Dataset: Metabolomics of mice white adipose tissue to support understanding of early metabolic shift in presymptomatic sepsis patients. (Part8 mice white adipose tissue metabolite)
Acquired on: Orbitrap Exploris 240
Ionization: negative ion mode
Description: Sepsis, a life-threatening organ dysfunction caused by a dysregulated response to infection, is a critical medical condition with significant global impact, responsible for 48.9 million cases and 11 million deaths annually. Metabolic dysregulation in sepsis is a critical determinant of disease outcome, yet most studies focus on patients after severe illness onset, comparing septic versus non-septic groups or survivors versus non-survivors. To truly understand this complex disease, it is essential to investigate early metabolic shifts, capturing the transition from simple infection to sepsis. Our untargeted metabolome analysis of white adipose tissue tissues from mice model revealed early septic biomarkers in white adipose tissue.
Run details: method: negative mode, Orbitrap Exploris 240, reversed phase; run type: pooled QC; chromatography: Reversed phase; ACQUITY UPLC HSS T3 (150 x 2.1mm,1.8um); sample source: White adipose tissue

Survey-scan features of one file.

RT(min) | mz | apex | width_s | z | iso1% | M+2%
0.05 | 91.912 | 1.0e5 | 61 | - | - | -
0.07 | 222.950 | 5.5e4 | 8 | - | - | -
0.07 | 351.828 | 4.5e4 | 8 | - | - | -
0.08 | 133.907 | 1.0e5 | 4 | - | - | -
0.08 | 232.931 | 7.5e4 | 16 | - | - | -
0.08 | 131.952 | 5.9e4 | 10 | - | - | -
0.08 | 451.808 | 3.3e4 | 9 | - | - | -
0.09 | 512.794 | 4.2e4 | 13 | - | - | -
0.10 | 334.864 | 7.7e4 | 16 | - | - | -
0.10 | 482.790 | 7.6e4 | 16 | - | - | -
0.11 | 219.952 | 7.9e4 | 11 | - | - | -
0.11 | 188.942 | 6.3e4 | 10 | - | - | -
0.11 | 654.720 | 5.6e4 | 6 | 1 | 39 | -
0.12 | 511.793 | 1.8e5 | 55 | - | - | -
0.12 | 143.935 | 1.7e5 | 58 | - | - | -
0.12 | 362.875 | 8.4e4 | 57 | 1 | 31 | -
0.12 | 274.859 | 8.0e4 | 58 | - | - | -
0.12 | 104.929 | 4.2e4 | 63 | - | - | -
0.12 | 509.797 | 3.8e4 | 8 | 1 | 47 | -
0.14 | 465.787 | 1.9e5 | 9 | 1 | 29 | 10
0.14 | 494.790 | 1.2e5 | 24 | 1 | 31 | 48
0.14 | 182.897 | 1.1e5 | 17 | - | - | -
0.14 | 102.934 | 1.1e5 | 61 | - | - | -
0.14 | 554.720 | 7.7e4 | 10 | 1 | 23 | 51
0.14 | 349.868 | 7.6e4 | 23 | - | - | -
0.14 | 611.718 | 6.7e4 | 10 | - | - | -
0.14 | 148.919 | 5.8e4 | 63 | - | - | -
0.14 | 340.855 | 5.0e4 | 13 | - | - | -
0.14 | 316.870 | 4.3e4 | 11 | - | - | -
0.14 | 420.790 | 3.4e4 | 19 | - | - | -
0.15 | 144.943 | 1.4e5 | 18 | - | - | -
0.15 | 100.905 | 1.2e5 | 11 | - | - | -
0.15 | 184.957 | 7.2e4 | 18 | - | - | -
0.15 | 262.858 | 4.8e4 | 16 | - | - | -
0.15 | 447.815 | 3.3e4 | 16 | - | - | -
0.16 | 308.864 | 1.5e5 | 14 | - | - | -
0.16 | 145.941 | 9.3e4 | 16 | - | - | -
0.16 | 453.786 | 8.3e4 | 56 | 1 | 20 | -
0.16 | 484.789 | 6.3e4 | 18 | - | - | -
0.16 | 207.919 | 6.0e4 | 21 | - | - | -
0.16 | 280.869 | 3.6e4 | 13 | - | - | -
0.16 | 196.805 | 3.3e4 | 12 | - | - | -
0.16 | 599.718 | 3.3e4 | 16 | - | - | -
0.17 | 330.887 | 7.4e4 | 15 | - | - | -
0.17 | 121.913 | 6.4e4 | 19 | - | - | -
0.17 | 108.936 | 3.6e4 | 16 | - | - | -
0.17 | 476.819 | 3.5e4 | 14 | - | - | -
0.19 | 178.880 | 8.0e4 | 32 | - | - | -
0.19 | 159.887 | 7.8e4 | 21 | - | - | -
0.19 | 562.728 | 4.2e4 | 19 | - | - | -
0.19 | 198.803 | 4.2e4 | 11 | - | - | -
0.19 | 126.952 | 3.1e4 | 33 | - | - | -
0.20 | 230.766 | 1.4e5 | 14 | - | - | -
0.20 | 159.869 | 1.3e5 | 34 | - | - | -
0.20 | 236.759 | 7.2e4 | 11 | - | - | -
0.20 | 102.902 | 5.0e4 | 17 | - | - | -
0.20 | 255.770 | 4.9e4 | 17 | - | - | -
0.20 | 253.773 | 4.2e4 | 12 | - | - | -
0.20 | 257.768 | 3.6e4 | 20 | - | - | -
0.20 | 123.911 | 3.3e4 | 19 | - | - | -
0.21 | 234.761 | 1.8e5 | 13 | - | - | -
0.21 | 199.936 | 7.3e4 | 41 | - | - | -
0.23 | 416.797 | 8.4e4 | 33 | - | - | -
0.23 | 298.835 | 6.5e4 | 15 | - | - | -
0.23 | 342.871 | 4.3e4 | 33 | - | - | -
0.23 | 408.789 | 4.1e4 | 18 | - | - | -
0.23 | 343.870 | 3.5e4 | 33 | - | - | -
0.27 | 566.721 | 3.4e4 | 16 | - | - | -
0.28 | 172.938 | 4.7e4 | 32 | - | - | -
0.28 | 270.866 | 3.9e4 | 32 | - | - | -
0.28 | 320.858 | 3.3e4 | 15 | - | - | -
0.29 | 196.941 | 1.2e5 | 52 | - | - | -
0.30 | 345.868 | 3.6e4 | 34 | - | - | -
0.30 | 318.798 | 3.2e4 | 18 | - | - | -
0.32 | 154.947 | 1.7e5 | 45 | - | - | -
0.32 | 197.940 | 1.1e5 | 53 | - | - | -
0.32 | 200.933 | 8.3e4 | 51 | - | - | -
0.32 | 346.865 | 5.7e4 | 55 | - | - | -
0.32 | 387.794 | 3.6e4 | 38 | - | - | -
0.35 | 188.908 | 3.6e4 | 39 | - | - | -
0.35 | 168.946 | 3.4e4 | 36 | - | - | -
0.38 | 260.838 | 3.6e4 | 30 | - | - | -
0.40 | 424.805 | 3.5e4 | 27 | - | - | -
0.45 | 117.936 | 4.4e4 | 60 | - | - | -
0.45 | 151.897 | 3.8e4 | 51 | - | - | -
0.49 | 142.947 | 5.0e4 | 44 | - | - | -
0.51 | 461.795 | 1.3e5 | 52 | 1 | 28 | 85
0.52 | 116.928 | 1.7e5 | 9 | - | - | -
0.59 | 418.796 | 3.6e4 | 51 | - | - | -
0.61 | 205.936 | 5.3e4 | 46 | - | - | -
0.65 | 129.867 | 1.3e5 | 37 | - | - | -
0.65 | 213.873 | 8.5e4 | 44 | - | - | -
0.65 | 210.879 | 4.2e4 | 13 | - | - | -
0.67 | 238.875 | 9.6e4 | 34 | - | - | -
0.67 | 171.879 | 4.5e4 | 31 | - | - | -
0.67 | 195.907 | 3.4e4 | 39 | - | - | -
0.68 | 187.874 | 2.0e5 | 44 | - | - | -
0.68 | 161.850 | 1.7e5 | 37 | - | - | -
0.68 | 163.847 | 1.7e5 | 40 | - | - | -
0.68 | 219.863 | 1.7e5 | 42 | - | - | -
0.68 | 209.834 | 1.5e5 | 39 | - | - | -
0.68 | 129.936 | 1.3e5 | 13 | - | - | -
0.68 | 189.871 | 1.3e5 | 43 | - | - | -
0.68 | 223.902 | 1.3e5 | 48 | - | - | -
0.68 | 315.864 | 1.0e5 | 45 | - | - | -
0.68 | 143.884 | 9.3e4 | 36 | - | - | -
0.68 | 123.878 | 8.2e4 | 45 | - | - | -
0.68 | 165.844 | 6.4e4 | 19 | - | - | -
0.68 | 195.811 | 6.2e4 | 22 | - | - | -
0.68 | 173.926 | 5.8e4 | 19 | - | - | -
0.68 | 145.881 | 5.4e4 | 35 | - | - | -
0.68 | 199.805 | 3.6e4 | 15 | - | - | -
0.69 | 255.822 | 5.4e4 | 34 | - | - | -
0.69 | 103.920 | 4.9e4 | 62 | - | - | -
0.69 | 85.947 | 3.9e4 | 13 | - | - | -
0.69 | 119.907 | 3.1e4 | 7 | - | - | -
0.74 | 257.819 | 5.1e4 | 43 | - | - | -
0.75 | 148.879 | 6.9e4 | 42 | - | - | -
0.79 | 265.890 | 5.7e4 | 27 | - | - | -
0.84 | 141.912 | 4.7e4 | 44 | - | - | -
0.84 | 500.785 | 3.9e4 | 32 | - | - | -
0.85 | 455.786 | 4.0e4 | 30 | - | - | -
0.86 | 155.910 | 6.2e4 | 51 | - | - | -
0.86 | 125.899 | 5.4e4 | 62 | - | - | -
0.86 | 158.908 | 3.9e4 | 46 | - | - | -
0.88 | 116.929 | 1.9e5 | 56 | - | - | -
0.88 | 153.913 | 1.6e5 | 49 | - | - | -
0.88 | 123.902 | 1.3e5 | 8 | - | - | -
0.88 | 169.907 | 6.9e4 | 43 | - | - | -
0.88 | 352.853 | 6.9e4 | 45 | - | - | -
0.88 | 498.785 | 6.7e4 | 56 | 1 | 22 | -
0.88 | 275.919 | 5.3e4 | 33 | - | - | -
0.88 | 309.856 | 4.3e4 | 45 | - | - | -
0.88 | 455.759 | 3.3e4 | 16 | - | - | -
0.89 | 303.913 | 7.3e4 | 25 | - | - | -
0.89 | 293.885 | 6.0e4 | 26 | - | - | -
0.89 | 228.846 | 5.1e4 | 25 | - | - | -
0.89 | 240.872 | 4.5e4 | 27 | - | - | -
0.89 | 283.856 | 3.7e4 | 22 | - | - | -
0.90 | 233.931 | 1.4e5 | 63 | - | - | -
0.91 | 138.907 | 8.0e4 | 11 | - | - | -
0.91 | 153.900 | 7.6e4 | 6 | - | - | -
0.91 | 183.848 | 7.3e4 | 6 | - | - | -
0.91 | 92.920 | 5.9e4 | 10 | - | - | -
0.91 | 248.887 | 5.7e4 | 6 | - | - | -
0.91 | 193.877 | 5.6e4 | 7 | - | - | -
0.91 | 335.862 | 5.3e4 | 7 | - | - | -
0.91 | 163.929 | 5.1e4 | 6 | - | - | -
0.91 | 149.887 | 4.9e4 | 8 | - | - | -
0.91 | 238.858 | 4.4e4 | 6 | - | - | -
0.91 | 185.845 | 4.0e4 | 7 | - | - | -
0.91 | 258.916 | 3.8e4 | 8 | - | - | -
0.91 | 340.836 | 3.3e4 | 5 | - | - | -
0.91 | 267.848 | 3.1e4 | 46 | - | - | -
0.92 | 334.838 | 1.5e5 | 6 | 1 | 18 | 36
0.92 | 128.878 | 1.5e5 | 7 | - | - | -
0.92 | 172.868 | 1.4e5 | 7 | - | - | -
0.92 | 326.830 | 1.4e5 | 8 | 1 | 15 | -
0.92 | 197.890 | 8.4e4 | 6 | - | - | -
0.92 | 210.885 | 8.3e4 | 7 | - | - | -
0.92 | 159.894 | 4.2e4 | 38 | - | - | -
0.92 | 203.906 | 3.4e4 | 12 | - | - | -
0.92 | 240.855 | 3.2e4 | 7 | - | - | -
0.95 | 164.836 | 9.1e4 | 8 | - | - | -
0.95 | 189.858 | 6.7e4 | 6 | - | - | -
0.95 | 212.882 | 5.1e4 | 55 | - | - | -
0.95 | 207.919 | 4.9e4 | 6 | - | - | -
0.95 | 141.868 | 4.1e4 | 9 | - | - | -
0.96 | 187.861 | 1.2e5 | 6 | - | - | -
0.96 | 215.926 | 5.2e4 | 7 | - | - | -
0.97 | 298.835 | 4.2e4 | 7 | - | - | -
0.97 | 316.801 | 3.7e4 | 7 | - | - | -
0.98 | 210.950 | 6.3e4 | 7 | - | - | -
0.98 | 228.960 | 5.9e4 | 10 | - | - | -
0.98 | 246.965 | 5.8e4 | 10 | - | - | -
0.99 | 123.902 | 1.4e5 | 4 | - | - | -
0.99 | 226.900 | 7.3e4 | 49 | - | - | -
0.99 | 157.863 | 4.0e4 | 8 | - | - | -
0.99 | 159.860 | 3.1e4 | 5 | - | - | -
1.00 | 317.886 | 6.5e4 | 4 | - | - | -
1.00 | 220.909 | 5.6e4 | 43 | - | - | -
1.00 | 365.884 | 4.8e4 | 6 | - | - | -
1.00 | 161.926 | 4.1e4 | 61 | - | - | -
1.00 | 310.857 | 4.1e4 | 4 | - | - | -
1.00 | 342.825 | 3.2e4 | 18 | - | - | -
1.01 | 402.917 | 1.7e5 | 3 | - | - | -
1.01 | 294.880 | 1.7e5 | 4 | 1 | 26 | 41
1.01 | 178.949 | 1.7e5 | 4 | - | - | -
1.01 | 179.936 | 1.6e5 | 60 | - | - | -
1.01 | 302.874 | 1.6e5 | 3 | - | - | -
1.01 | 548.852 | 1.4e5 | 3 | - | - | -
1.01 | 564.828 | 1.2e5 | 3 | - | - | -
1.01 | 450.844 | 1.1e5 | 4 | - | - | -
1.01 | 306.869 | 9.8e4 | 4 | - | - | -
1.01 | 144.904 | 6.9e4 | 4 | - | - | -
1.01 | 306.907 | 6.6e4 | 4 | - | - | -
1.01 | 308.907 | 5.7e4 | 2 | - | - | -
1.01 | 305.909 | 5.4e4 | 4 | - | - | -
1.01 | 275.907 | 5.4e4 | 5 | - | - | -
1.01 | 580.802 | 4.8e4 | 4 | - | - | -
1.01 | 118.966 | 4.6e4 | 3 | - | - | -
1.01 | 289.949 | 4.5e4 | 3 | - | - | -
1.01 | 138.871 | 4.3e4 | 3 | - | - | -
1.01 | 102.911 | 4.3e4 | 3 | - | - | -
1.01 | 328.894 | 4.0e4 | 4 | - | - | -
1.01 | 274.879 | 3.9e4 | 2 | - | - | -
1.01 | 154.933 | 3.8e4 | 3 | - | - | -
1.01 | 436.866 | 3.8e4 | 4 | - | - | -
1.01 | 150.954 | 3.7e4 | 4 | - | - | -
1.01 | 334.824 | 3.6e4 | 4 | - | - | -
1.01 | 276.896 | 3.6e4 | 4 | - | - | -
1.01 | 110.943 | 3.5e4 | 3 | - | - | -
1.01 | 260.919 | 3.5e4 | 4 | - | - | -
1.01 | 550.849 | 3.4e4 | 3 | - | - | -
1.01 | 100.905 | 3.4e4 | 23 | - | - | -
1.01 | 116.986 | 3.4e4 | 4 | - | - | -
1.01 | 276.914 | 3.3e4 | 4 | - | - | -
1.01 | 278.874 | 3.3e4 | 5 | - | - | -
1.01 | 100.914 | 3.1e4 | 3 | - | - | -
1.03 | 134.875 | 1.9e5 | 4 | - | - | -
1.03 | 129.936 | 1.4e5 | 6 | 1 | 14 | -
1.03 | 180.862 | 1.1e5 | 4 | - | - | -
1.03 | 178.865 | 9.1e4 | 4 | - | - | -
1.03 | 138.869 | 5.9e4 | 3 | - | - | -
1.03 | 182.859 | 5.8e4 | 3 | - | - | -
1.03 | 173.926 | 5.2e4 | 6 | - | - | -
1.03 | 184.857 | 3.2e4 | 4 | - | - | -
1.04 | 466.817 | 6.9e4 | 4 | - | - | -
1.05 | 625.186 | 6.5e4 | 3 | - | - | -
1.06 | 226.966 | 7.1e4 | 3 | - | - | -
1.06 | 100.905 | 4.1e4 | 3 | - | - | -
1.07 | 242.944 | 1.1e5 | 3 | - | - | -
1.07 | 84.991 | 6.0e4 | 3 | - | - | -
1.07 | 192.929 | 5.7e4 | 3 | - | - | -
1.09 | 258.916 | 1.7e5 | 3 | - | - | -
1.12 | 203.074 | 1.1e5 | 6 | - | - | -
1.13 | 157.863 | 1.4e5 | 3 | - | - | -
1.13 | 203.087 | 1.3e5 | 5 | - | - | -
1.14 | 193.035 | 1.9e5 | 3 | - | - | -
1.14 | 201.071 | 1.8e5 | 5 | - | - | -
1.14 | 243.755 | 1.6e5 | 3 | - | - | -
1.14 | 191.020 | 1.1e5 | 3 | - | - | -
1.15 | 241.758 | 1.9e5 | 3 | - | - | -
1.15 | 203.844 | 1.4e5 | 6 | - | - | -
1.15 | 180.813 | 1.4e5 | 2 | - | - | -
1.15 | 222.811 | 9.5e4 | 4 | - | - | -
1.16 | 96.960 | 1.9e5 | 7 | - | - | -
1.16 | 108.012 | 1.8e5 | 2 | - | - | -
1.16 | 159.855 | 8.3e4 | 3 | - | - | -
1.17 | 179.842 | 1.8e5 | 6 | - | - | -
1.17 | 235.850 | 1.3e5 | 3 | - | - | -
1.17 | 271.827 | 1.2e5 | 3 | - | - | -
1.17 | 211.831 | 1.2e5 | 5 | - | - | -
1.17 | 181.838 | 1.2e5 | 6 | - | - | -
1.17 | 273.824 | 9.7e4 | 3 | - | - | -
1.17 | 123.878 | 7.9e4 | 5 | - | - | -
1.17 | 237.847 | 6.8e4 | 3 | - | - | -
1.17 | 206.789 | 3.6e4 | 3 | - | - | -
1.18 | 127.051 | 1.8e5 | 3 | - | - | -
1.18 | 129.867 | 1.8e5 | 6 | - | - | -
1.18 | 224.827 | 1.3e5 | 2 | - | - | -
1.18 | 219.862 | 1.2e5 | 3 | - | - | -
1.18 | 222.830 | 1.1e5 | 2 | - | - | -
1.18 | 189.870 | 9.6e4 | 3 | - | - | -
1.18 | 143.884 | 8.3e4 | 3 | - | - | -
1.18 | 213.873 | 8.1e4 | 4 | - | - | -
1.18 | 256.822 | 7.4e4 | 2 | - | - | -
1.18 | 244.987 | 5.4e4 | 4 | - | - | -
1.18 | 165.837 | 4.5e4 | 6 | - | - | -
1.18 | 234.958 | 4.0e4 | 3 | - | - | -
1.20 | 143.865 | 1.6e5 | 3 | - | - | -
1.20 | 270.935 | 1.2e5 | 3 | - | - | -
1.20 | 161.876 | 3.9e4 | 3 | - | - | -
1.21 | 131.083 | 1.4e5 | 3 | - | - | -
1.21 | 191.855 | 1.3e5 | 3 | - | - | -
1.21 | 275.054 | 1.2e5 | 3 | - | - | -
1.21 | 243.924 | 8.4e4 | 3 | - | - | -
1.21 | 185.866 | 6.8e4 | 3 | - | - | -
1.21 | 159.869 | 6.3e4 | 3 | - | - | -
1.21 | 299.919 | 5.6e4 | 3 | - | - | -
1.21 | 248.922 | 5.3e4 | 3 | - | - | -
1.21 | 245.921 | 5.1e4 | 2 | - | - | -
1.21 | 159.879 | 5.1e4 | 3 | - | - | -
1.21 | 162.848 | 4.5e4 | 7 | - | - | -
1.21 | 138.860 | 4.5e4 | 4 | - | - | -
1.21 | 177.913 | 4.2e4 | 4 | - | - | -
1.21 | 381.110 | 4.2e4 | 2 | - | - | -
1.21 | 175.072 | 3.5e4 | 3 | - | - | -
1.22 | 157.931 | 2.0e5 | 3 | - | - | -
1.22 | 403.149 | 1.9e5 | 3 | - | - | -
1.22 | 143.952 | 1.7e5 | 3 | - | - | -
1.22 | 165.040 | 1.7e5 | 3 | - | - | -
1.22 | 237.939 | 1.7e5 | 3 | - | - | -
1.22 | 185.947 | 1.6e5 | 3 | - | - | -
1.22 | 175.942 | 1.4e5 | 3 | - | - | -
1.22 | 102.056 | 1.4e5 | 3 | - | - | -
1.22 | 124.991 | 1.1e5 | 3 | - | - | -
1.22 | 189.940 | 1.0e5 | 3 | - | - | -
1.22 | 240.973 | 9.1e4 | 3 | - | - | -
1.22 | 292.072 | 9.0e4 | 3 | - | - | -
1.22 | 141.936 | 8.4e4 | 3 | - | - | -
1.22 | 186.934 | 6.9e4 | 4 | - | - | -
1.22 | 402.026 | 5.6e4 | 3 | - | - | -
1.22 | 308.885 | 5.6e4 | 3 | - | - | -
1.22 | 142.945 | 4.5e4 | 3 | - | - | -
1.22 | 217.931 | 3.9e4 | 3 | - | - | -
1.23 | 300.040 | 1.3e5 | 3 | - | - | -
1.23 | 245.971 | 1.2e5 | 5 | - | - | -
1.23 | 270.911 | 1.1e5 | 3 | - | - | -
1.23 | 293.049 | 9.9e4 | 5 | - | - | -
1.23 | 105.017 | 8.2e4 | 2 | - | - | -
1.23 | 152.996 | 6.3e4 | 3 | - | - | -
1.23 | 272.908 | 6.0e4 | 3 | - | - | -
1.23 | 306.888 | 6.0e4 | 3 | - | - | -
1.23 | 101.024 | 5.6e4 | 4 | - | - | -
1.23 | 71.014 | 5.5e4 | 5 | - | - | -
1.23 | 113.024 | 5.2e4 | 4 | - | - | -
1.23 | 271.918 | 4.7e4 | 3 | - | - | -
1.23 | 117.000 | 4.2e4 | 2 | - | - | -
1.23 | 253.050 | 3.6e4 | 3 | - | - | -
1.24 | 343.891 | 1.6e5 | 3 | - | - | -
1.24 | 249.808 | 1.0e5 | 6 | - | - | -
1.24 | 496.755 | 6.8e4 | 2 | - | - | -
1.24 | 161.046 | 6.2e4 | 5 | - | - | -
1.24 | 263.853 | 5.2e4 | 3 | - | - | -
1.24 | 229.882 | 4.6e4 | 3 | - | - | -
1.24 | 205.083 | 4.2e4 | 3 | - | - | -
1.24 | 174.829 | 4.1e4 | 5 | - | - | -
1.25 | 185.845 | 1.6e5 | 16 | - | - | -
1.25 | 307.915 | 1.1e5 | 4 | - | - | -
1.25 | 223.849 | 7.1e4 | 4 | - | - | -
1.25 | 91.004 | 6.7e4 | 7 | - | - | -
1.25 | 366.990 | 6.6e4 | 3 | - | - | -
1.25 | 221.852 | 5.9e4 | 5 | - | - | -
1.25 | 301.926 | 5.8e4 | 5 | - | - | -
1.25 | 297.776 | 5.8e4 | 2 | - | - | -
1.25 | 262.807 | 5.5e4 | 2 | - | - | -
1.25 | 299.772 | 5.1e4 | 3 | - | - | -
1.26 | 246.874 | 1.3e5 | 3 | - | - | -
1.26 | 157.845 | 1.1e5 | 3 | - | - | -
1.26 | 185.875 | 1.0e5 | 5 | 1 | 21 | -
1.26 | 139.985 | 7.8e4 | 3 | - | - | -
1.26 | 159.842 | 7.8e4 | 2 | - | - | -
1.26 | 120.012 | 6.0e4 | 3 | - | - | -
1.26 | 275.926 | 4.2e4 | 2 | - | - | -
1.27 | 194.103 | 1.8e5 | 3 | - | - | -
1.27 | 225.099 | 8.2e4 | 3 | - | - | -
1.27 | 313.950 | 6.8e4 | 5 | - | - | -
1.27 | 203.067 | 6.5e4 | 3 | - | - | -
1.27 | 222.985 | 3.8e4 | 6 | - | - | -
1.27 | 297.955 | 3.5e4 | 3 | - | - | -
1.27 | 176.979 | 3.2e4 | 6 | - | - | -
1.28 | 180.973 | 1.8e5 | 5 | - | - | -
1.28 | 308.099 | 8.8e4 | 3 | - | - | -
1.28 | 130.875 | 6.4e4 | 4 | - | - | -
1.28 | 277.973 | 5.2e4 | 4 | - | - | -
1.28 | 174.865 | 5.0e4 | 11 | - | - | -
1.30 | 165.844 | 1.9e5 | 6 | - | - | -
1.30 | 174.088 | 7.7e4 | 3 | - | - | -
1.30 | 182.897 | 6.4e4 | 17 | - | - | -
1.30 | 333.932 | 4.1e4 | 4 | - | - | -
1.30 | 171.879 | 3.8e4 | 7 | - | - | -
1.31 | 187.873 | 1.5e5 | 8 | - | - | -
1.31 | 129.867 | 1.3e5 | 7 | - | - | -
1.31 | 219.863 | 1.3e5 | 7 | - | - | -
1.31 | 239.115 | 1.1e5 | 3 | - | - | -
1.31 | 189.870 | 9.8e4 | 7 | - | - | -
1.31 | 179.842 | 8.7e4 | 7 | - | - | -
1.31 | 213.873 | 8.4e4 | 7 | - | - | -
1.31 | 203.844 | 8.3e4 | 5 | - | - | -
1.31 | 123.878 | 8.1e4 | 6 | - | - | -
1.31 | 177.845 | 7.6e4 | 6 | - | - | -
1.31 | 240.855 | 6.9e4 | 13 | - | - | -
1.31 | 267.848 | 5.4e4 | 9 | - | - | -
1.31 | 145.881 | 4.6e4 | 7 | - | - | -
1.31 | 335.929 | 3.4e4 | 3 | - | - | -
1.31 | 159.855 | 3.3e4 | 5 | - | - | -
1.32 | 238.858 | 1.1e5 | 8 | - | - | -
1.32 | 277.904 | 9.7e4 | 3 | - | - | -
1.32 | 265.851 | 7.5e4 | 6 | - | - | -
1.32 | 239.931 | 7.3e4 | 3 | - | - | -
1.32 | 228.846 | 5.9e4 | 4 | - | - | -
1.32 | 230.843 | 4.7e4 | 4 | - | - | -
1.32 | 283.856 | 3.4e4 | 3 | - | - | -
1.32 | 244.142 | 3.4e4 | 4 | - | - | -
1.32 | 238.875 | 3.4e4 | 5 | - | - | -
1.33 | 382.921 | 1.5e5 | 3 | - | - | -
1.33 | 308.971 | 7.5e4 | 3 | - | - | -
1.33 | 247.963 | 6.6e4 | 4 | - | - | -
1.33 | 149.046 | 4.6e4 | 6 | - | - | -
1.33 | 148.879 | 3.7e4 | 3 | - | - | -
1.34 | 283.078 | 1.9e5 | 4 | - | - | -
1.34 | 347.995 | 1.5e5 | 3 | - | - | -
1.34 | 380.924 | 1.3e5 | 3 | - | - | -
1.34 | 313.881 | 1.3e5 | 3 | - | - | -
1.34 | 283.939 | 1.2e5 | 5 | - | - | -
1.34 | 354.976 | 1.1e5 | 3 | - | - | -
1.34 | 220.083 | 1.0e5 | 5 | - | - | -
1.34 | 266.088 | 9.7e4 | 5 | - | - | -
1.34 | 406.112 | 9.1e4 | 3 | - | - | -
